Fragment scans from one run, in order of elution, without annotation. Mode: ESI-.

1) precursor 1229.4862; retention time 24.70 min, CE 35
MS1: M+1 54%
strong: m/z 1131.503
weak: m/z 512.316 1101.618 1113.509

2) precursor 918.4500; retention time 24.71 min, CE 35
strong: m/z 803.570 878.299 900.511 901.518
weak: m/z 354.316 451.336 469.321 742.530 786.589 813.690 853.800 866.275 883.581

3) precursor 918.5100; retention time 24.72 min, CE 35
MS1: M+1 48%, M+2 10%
strong: m/z 803.570 878.323 900.490 901.568
weak: m/z 354.266 451.242 469.340 576.431 742.567 786.589 866.051 883.623 887.195

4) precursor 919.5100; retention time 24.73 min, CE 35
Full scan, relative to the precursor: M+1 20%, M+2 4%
strong: m/z 803.591 878.565 900.537 901.524
weak: m/z 354.320 451.280 469.365 576.397 742.635 786.347 787.577 804.608 866.397 867.222 879.245 883.581 902.593

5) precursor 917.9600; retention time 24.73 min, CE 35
strong: m/z 803.562 900.552 901.558
weak: m/z 354.269 451.293 469.344 576.451 742.465 786.595 878.127 883.710

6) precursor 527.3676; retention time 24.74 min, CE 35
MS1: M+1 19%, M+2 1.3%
strong: m/z 510.495
weak: m/z 251.189 485.516

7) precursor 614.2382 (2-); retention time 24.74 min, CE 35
strong: m/z 565.540
weak: m/z 1131.515 1132.570 1149.561 1150.545

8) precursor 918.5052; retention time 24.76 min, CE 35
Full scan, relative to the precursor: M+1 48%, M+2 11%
strong: m/z 803.562 900.536 901.616
weak: m/z 354.289 451.290 469.288 742.513 786.556 878.341 883.682

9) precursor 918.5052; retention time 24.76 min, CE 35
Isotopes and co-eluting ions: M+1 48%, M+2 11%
strong: m/z 803.597 900.564 901.486
weak: m/z 354.269 451.333 469.338 576.429 742.565 786.546 787.593 804.600 878.776 883.558 902.498

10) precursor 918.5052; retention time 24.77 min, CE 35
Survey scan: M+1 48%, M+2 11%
strong: m/z 804.612 901.591 902.541
weak: m/z 354.302 355.277 452.311 469.392 470.377 743.597 787.580 788.612 805.586 884.549 903.512

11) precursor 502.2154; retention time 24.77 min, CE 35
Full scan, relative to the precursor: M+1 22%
strong: m/z 484.274
weak: m/z 240.251 337.141 355.241 369.294 387.289 466.324 485.288

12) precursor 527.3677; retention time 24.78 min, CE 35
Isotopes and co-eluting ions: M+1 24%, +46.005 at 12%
strong: m/z 510.419
weak: m/z 251.230 485.422

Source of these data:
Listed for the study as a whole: food metagenome, blank sample
Acquired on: LTQ-FT (Thermo Fisher Scientific)
This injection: food: Cheeses (processed); organism: food metagenome
Data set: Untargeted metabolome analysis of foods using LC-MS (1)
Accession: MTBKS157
